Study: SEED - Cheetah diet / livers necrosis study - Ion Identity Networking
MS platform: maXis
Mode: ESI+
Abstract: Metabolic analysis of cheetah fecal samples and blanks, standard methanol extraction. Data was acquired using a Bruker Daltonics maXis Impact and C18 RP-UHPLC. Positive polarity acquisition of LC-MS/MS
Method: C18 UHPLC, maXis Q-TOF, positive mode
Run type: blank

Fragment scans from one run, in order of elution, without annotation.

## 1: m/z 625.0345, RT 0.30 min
strong (>30%): 622.0287
medium (5-30%): 540.0063 623.0322
weak (<5%): 477.9893 558.0170

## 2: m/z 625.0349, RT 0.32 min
strong (>30%): 622.0289
medium (5-30%): 540.0067 623.0318
weak (<5%): 477.9887 558.0165

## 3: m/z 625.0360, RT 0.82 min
strong (>30%): 622.0289
medium (5-30%): 540.0054 623.0309
weak (<5%): 477.9895 558.0161

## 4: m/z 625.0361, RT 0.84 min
strong (>30%): 622.0287
medium (5-30%): 540.0065 623.0319
weak (<5%): 477.9904 558.0191

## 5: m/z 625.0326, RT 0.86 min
strong (>30%): 622.0289
medium (5-30%): 540.0062 623.0312
weak (<5%): 477.9891 558.0181

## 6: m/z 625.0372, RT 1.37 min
strong (>30%): 622.0283
medium (5-30%): 540.0056 623.0312
weak (<5%): 477.9901 558.0173

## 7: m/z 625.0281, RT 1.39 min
strong (>30%): 622.0290
medium (5-30%): 540.0065 623.0309
weak (<5%): 477.9890 558.0170

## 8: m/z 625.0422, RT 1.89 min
strong (>30%): 622.0288
medium (5-30%): 540.0055 623.0320
weak (<5%): 477.9884 558.0172

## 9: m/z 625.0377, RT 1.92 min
strong (>30%): 622.0293
medium (5-30%): 540.0070 623.0319
weak (<5%): 477.9881 558.0184

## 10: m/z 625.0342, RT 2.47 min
strong (>30%): 622.0284
medium (5-30%): 540.0060 623.0308
weak (<5%): 477.9888 558.0170

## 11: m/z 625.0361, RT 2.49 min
strong (>30%): 622.0287
medium (5-30%): 540.0060 623.0317
weak (<5%): 477.9898 558.0165

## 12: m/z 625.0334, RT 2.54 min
strong (>30%): 622.0283
medium (5-30%): 540.0057 623.0323
weak (<5%): 477.9887 558.0166

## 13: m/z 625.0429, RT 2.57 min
strong (>30%): 622.0287
medium (5-30%): 540.0062 623.0319
weak (<5%): 477.9892 558.0177

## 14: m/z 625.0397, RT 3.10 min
strong (>30%): 622.0289
medium (5-30%): 540.0064 623.0318
weak (<5%): 477.9884 558.0180

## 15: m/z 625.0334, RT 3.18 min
strong (>30%): 622.0287
medium (5-30%): 540.0068 623.0324
weak (<5%): 477.9888 558.0161

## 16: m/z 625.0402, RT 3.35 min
strong (>30%): 622.0289
medium (5-30%): 477.9894 540.0060 623.0326
weak (<5%): 558.0154

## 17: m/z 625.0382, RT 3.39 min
strong (>30%): 622.0289
medium (5-30%): 540.0069 623.0309
weak (<5%): 477.9897 558.0161

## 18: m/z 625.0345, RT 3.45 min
strong (>30%): 622.0285
medium (5-30%): 540.0056 623.0313
weak (<5%): 477.9883 558.0167

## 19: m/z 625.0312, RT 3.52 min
strong (>30%): 622.0286
medium (5-30%): 540.0060 623.0319
weak (<5%): 477.9895

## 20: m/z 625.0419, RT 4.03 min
strong (>30%): 622.0287
medium (5-30%): 540.0067 623.0315
weak (<5%): 477.9886 558.0172

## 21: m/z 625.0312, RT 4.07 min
strong (>30%): 622.0287
medium (5-30%): 540.0057 623.0325
weak (<5%): 477.9900 558.0175

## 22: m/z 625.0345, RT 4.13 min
strong (>30%): 622.0280
medium (5-30%): 540.0065 623.0307
weak (<5%): 477.9894 558.0175

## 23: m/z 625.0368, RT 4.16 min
strong (>30%): 622.0289
medium (5-30%): 540.0052 623.0317
weak (<5%): 477.9890 558.0156

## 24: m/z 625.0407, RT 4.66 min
strong (>30%): 622.0289
medium (5-30%): 540.0065 623.0319
weak (<5%): 477.9895 558.0168

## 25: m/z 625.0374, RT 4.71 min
strong (>30%): 622.0292
medium (5-30%): 540.0059 623.0322
weak (<5%): 477.9895 558.0168

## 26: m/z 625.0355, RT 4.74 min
strong (>30%): 622.0289
medium (5-30%): 540.0073 623.0312
weak (<5%): 477.9891 558.0176

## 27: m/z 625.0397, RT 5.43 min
strong (>30%): 622.0291
medium (5-30%): 540.0056 623.0320
weak (<5%): 477.9922 558.0164

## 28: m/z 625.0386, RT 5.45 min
strong (>30%): 622.0294
medium (5-30%): 540.0069 623.0312
weak (<5%): 477.9898 558.0165

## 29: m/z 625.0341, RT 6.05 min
strong (>30%): 622.0283
medium (5-30%): 540.0068 623.0314
weak (<5%): 477.9878 558.0162

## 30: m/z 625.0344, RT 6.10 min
strong (>30%): 622.0290
medium (5-30%): 540.0066 623.0324
weak (<5%): 477.9887 558.0152

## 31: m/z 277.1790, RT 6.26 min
strong (>30%): 147.0433
medium (5-30%): 119.0483 148.0472 165.0545 203.1057 259.1636
weak (<5%): 275.2745

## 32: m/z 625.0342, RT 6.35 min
strong (>30%): 622.0289
medium (5-30%): 540.0057 623.0320
weak (<5%): 477.9883 558.0142

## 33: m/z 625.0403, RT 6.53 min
strong (>30%): 622.0292
medium (5-30%): 540.0075 623.0333
weak (<5%): 477.9900 558.0180

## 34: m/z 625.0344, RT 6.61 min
strong (>30%): 622.0286
medium (5-30%): 477.9887 540.0062 623.0325
weak (<5%): 558.0167

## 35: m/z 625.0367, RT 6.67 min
strong (>30%): 622.0287
medium (5-30%): 540.0067 623.0309
weak (<5%): 393.9709 477.9897 558.0177

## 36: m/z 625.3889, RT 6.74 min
strong (>30%): 622.0286
medium (5-30%): 540.0051 623.0313
weak (<5%): 477.9903 558.0163 625.3938

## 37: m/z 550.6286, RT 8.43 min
strong (>30%): 550.6282
medium (5-30%): 223.0625 225.0428 299.0618 355.0672
weak (<5%): 266.9969 281.0518 285.0062 298.3457 311.2910 317.2531 356.0715 371.1042

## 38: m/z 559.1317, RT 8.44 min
strong (>30%): 559.1304
medium (5-30%): 223.0633 224.0652 225.0455 225.0606 227.0407 287.0094 299.0618 355.0695 357.0684
weak (<5%): 268.9938 281.0531 285.0048 286.0064 301.0627 356.0629 359.0645 373.1024

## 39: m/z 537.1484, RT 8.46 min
strong (>30%): 223.0626 285.0110 299.0619 355.0699
medium (5-30%): 73.0463 91.0582 207.0317 224.0629 225.0426 226.0458 253.0478 266.9988 268.9732 281.0496 282.2796 283.0374 286.0170 287.0060 300.0650 301.0593 341.0224 356.0733 363.1700 497.2790

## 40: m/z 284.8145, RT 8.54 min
strong (>30%): 83.0872 102.0908 115.9652 117.9603 192.8757 202.8658 210.8836 215.8888 217.8836 220.8676 230.8624 233.8973 238.8769

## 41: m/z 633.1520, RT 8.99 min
strong (>30%): 633.1495
medium (5-30%): 283.2638 309.2780 311.2915 356.0678 357.0658
weak (<5%): 167.0547 223.0612 225.0629 266.9985 268.0000 268.9934 281.0500 281.2436 284.2707 285.0065 287.0105 299.0664 300.0611 301.0562 310.2728 355.0650 358.0658 359.0304 360.0322 361.0284 371.0977 373.1016

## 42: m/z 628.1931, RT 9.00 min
strong (>30%): 223.0631 285.0092 299.0620 355.0707
medium (5-30%): 73.0465 149.0487 207.0299 224.0614 225.0416 226.0450 267.0000 267.9972 268.9810 281.0508 282.0542 286.0107 300.0623 341.0165 356.0707 357.0679 359.0281 371.1020 372.1007 373.0836 429.0881 430.0879
weak (<5%): 297.0840 301.0607

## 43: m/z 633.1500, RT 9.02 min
strong (>30%): 633.1509
medium (5-30%): 223.0624 283.2636 309.2778 355.0705 356.0716 357.0679
weak (<5%): 73.0464 225.0449 266.9962 267.9961 268.9990 281.0525 282.0479 283.0468 285.0108 286.0088 287.0029 299.0630 300.0639 301.0549 310.2771 311.2929 358.0634 360.0281 361.0319 362.0222 373.0959

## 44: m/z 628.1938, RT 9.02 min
strong (>30%): 223.0633 285.0092 299.0628 355.0700 356.0706
medium (5-30%): 73.0473 149.0438 207.0327 224.0636 225.0441 226.0447 267.0000 281.0496 282.0514 283.0452 286.0114 300.0663 301.0606 341.0209 357.0665 359.0274 371.1010 372.1039 429.0841
weak (<5%): 167.0547 267.9986 361.0247 373.0971

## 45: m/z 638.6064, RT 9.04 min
strong (>30%): 283.2627 309.2771 311.2942
medium (5-30%): 281.2444 284.2650 285.2717 310.2797 312.2985 635.1559 636.1477 636.5889 638.6105
weak (<5%): 309.2407

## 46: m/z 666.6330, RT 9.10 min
strong (>30%): 311.2964
medium (5-30%): 190.9027 283.2626 284.2608 309.2776 310.2812 312.2966 663.4721 663.6127 664.6244 664.6936

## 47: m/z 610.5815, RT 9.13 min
strong (>30%): 283.2610 284.2666
medium (5-30%): 255.2337 256.2312 311.2880 355.0711 610.5815
weak (<5%): 283.2217 284.8125 356.0668

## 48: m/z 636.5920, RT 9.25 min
strong (>30%): 283.2614 309.2789 311.2935
medium (5-30%): 281.2448 284.2699 310.2806 636.5914
weak (<5%): 80.9492 284.8096 312.3027 633.1539 634.4600

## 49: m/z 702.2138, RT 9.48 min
strong (>30%): 223.0648 299.0598 355.0702 359.0272
medium (5-30%): 73.0471 149.0442 167.0539 224.0636 225.0420 266.9971 281.0528 282.0471 285.0107 286.0099 297.0822 300.0625 301.0532 341.0162 342.0203 356.0717 357.0697 358.0670 360.0311 371.1018 372.0992 429.0875 430.0897 445.1149

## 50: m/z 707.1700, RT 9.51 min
strong (>30%): 707.1688
medium (5-30%): 355.0695 357.0667
weak (<5%): 223.0602 224.0661 225.0637 227.0396 267.0042 268.9930 281.0533 282.0485 285.0107 286.0109 287.0066 299.0606 300.0584 301.0594 341.0186 342.0197 343.0174 356.0698 358.0729 359.0286 360.0310 361.0283 373.0965 431.0880 447.1096

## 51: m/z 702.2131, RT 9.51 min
strong (>30%): 223.0624 299.0632 355.0695 356.0687 359.0292
medium (5-30%): 73.0471 149.0445 207.0309 224.0629 225.0461 266.9992 281.0495 285.0089 286.0047 297.0822 300.0613 341.0189 342.0170 343.0117 357.0648 360.0283 361.0278 371.1008 372.1015 373.0997 429.0884 430.0870 445.1204
